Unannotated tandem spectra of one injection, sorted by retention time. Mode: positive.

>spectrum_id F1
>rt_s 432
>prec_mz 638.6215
peak_mz  RA
102.066  40
124.080  57
133.085  100
146.093  24
155.099  33
166.091  30
177.112  76
188.102  21
199.125  29
221.139  44

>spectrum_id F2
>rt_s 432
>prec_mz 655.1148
peak_mz  RA
102.066  34
124.080  38
133.085  100
146.093  29
155.098  34
177.112  64
199.125  28
221.138  36
243.151  25
265.165  20

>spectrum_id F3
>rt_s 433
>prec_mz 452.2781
peak_mz  RA
102.067  44
119.085  15
124.080  34
133.086  43
146.093  15
147.080  18
155.098  16
177.112  18
188.102  11
452.282  100

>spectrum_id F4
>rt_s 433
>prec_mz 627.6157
peak_mz  RA
102.066  31
124.080  53
133.085  100
146.092  34
166.090  24
168.106  26
177.112  70
188.102  26
199.127  26
221.137  34

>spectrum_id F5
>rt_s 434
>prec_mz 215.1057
peak_mz  RA
109.027  5
136.038  9
137.023  100
138.026  6
150.078  4
151.086  46
168.113  4
193.134  24
194.046  4
194.087  19

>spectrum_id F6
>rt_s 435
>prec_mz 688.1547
peak_mz  RA
102.067  27
124.080  37
133.085  100
146.093  25
155.099  34
177.112  67
199.125  25
221.138  35
243.151  21
265.164  20

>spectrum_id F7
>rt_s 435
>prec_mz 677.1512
peak_mz  RA
102.066  29
124.080  39
133.085  100
146.093  32
155.099  27
168.106  23
177.112  63
199.126  23
221.139  34
243.151  18

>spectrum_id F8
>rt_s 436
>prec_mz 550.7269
peak_mz  RA
102.066  49
124.080  58
133.085  100
146.093  37
155.098  33
168.107  18
177.112  62
199.125  22
221.138  28
265.165  14

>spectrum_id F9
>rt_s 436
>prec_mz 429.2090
peak_mz  RA
100.075  12
110.059  24
111.043  23
128.070  100
129.074  8
137.023  8
170.082  61
188.091  20
193.134  11
429.213  9

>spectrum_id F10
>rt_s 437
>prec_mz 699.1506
peak_mz  RA
102.066  28
124.080  32
133.085  100
146.093  32
155.098  30
177.113  59
199.125  26
221.139  37
243.152  21
265.165  21

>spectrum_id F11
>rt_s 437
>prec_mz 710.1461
peak_mz  RA
102.066  33
124.080  33
133.085  100
146.093  32
155.098  27
177.112  71
188.093  27
199.125  21
221.139  35
265.164  20

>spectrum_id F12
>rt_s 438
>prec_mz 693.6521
peak_mz  RA
124.080  39
133.085  100
146.093  25
155.098  33
166.091  28
168.107  22
177.112  58
188.094  49
199.126  21
221.138  22

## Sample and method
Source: Photorhabdus or Xenorhabdus
Acquired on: impact
Preparation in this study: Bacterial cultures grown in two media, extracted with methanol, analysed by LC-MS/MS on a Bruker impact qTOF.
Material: bacterial culture extract
Extract: methanol
Method: Bruker impact qTOF LC-MS/MS
Data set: PhotoXeno Thai screen
Tags: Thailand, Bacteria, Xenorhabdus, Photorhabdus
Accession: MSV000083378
